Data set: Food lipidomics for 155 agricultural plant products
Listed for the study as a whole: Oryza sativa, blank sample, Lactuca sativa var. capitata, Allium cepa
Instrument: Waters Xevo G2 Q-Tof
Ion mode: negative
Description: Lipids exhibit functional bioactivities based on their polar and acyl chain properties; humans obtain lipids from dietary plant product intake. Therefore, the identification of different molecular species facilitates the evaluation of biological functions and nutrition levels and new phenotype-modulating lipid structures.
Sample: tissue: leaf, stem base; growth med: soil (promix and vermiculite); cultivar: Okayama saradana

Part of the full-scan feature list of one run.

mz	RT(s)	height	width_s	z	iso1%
322.717	720	3.9e2	4	-	-
197.804	720	2.8e2	4	-	-
136.051	720	2.1e2	4	-	-
107.026	720	1.7e2	3	-	-
195.808	721	3.2e2	3	-	-
320.714	721	2.2e2	4	-	-
669.444	722	4.3e2	2	1	41
758.451	722	3.6e2	1	-	-
134.038	722	2.0e2	4	-	-
142.883	722	2.3e2	4	-	-
123.058	722	3.0e2	3	-	-
693.446	722	6.3e2	12	-	-
322.718	722	3.4e2	1	-	-
756.437	723	2.1e2	3	-	-
674.473	723	2.5e2	2	-	-
699.490	723	1.5e2	2	-	-
144.885	723	3.8e2	2	-	-
672.467	724	4.6e2	6	-	-
669.455	724	4.0e2	2	-	-
139.009	724	2.4e2	2	-	-
813.388	724	1.5e2	2	-	-
696.478	724	6.5e2	2	-	-
485.278	724	2.0e2	3	-	-
320.720	725	3.1e2	2	-	-
187.942	725	3.4e2	2	-	-
324.721	725	3.0e2	1	-	-
146.968	725	2.7e2	4	-	-
673.470	725	1.8e2	3	-	-
144.880	725	1.8e2	1	-	-
110.038	725	1.7e2	1	-	-
219.850	726	2.4e2	2	-	-
793.431	726	1.5e2	1	-	-
691.428	726	1.9e2	1	-	-
156.901	726	1.5e2	1	-	-
201.955	727	5.4e2	2	-	-
322.714	727	2.1e2	3	-	-
158.978	727	5.1e2	4	-	-
106.044	728	2.1e2	6	-	-
672.465	728	4.8e2	5	-	-
124.053	728	1.8e2	1	-	-
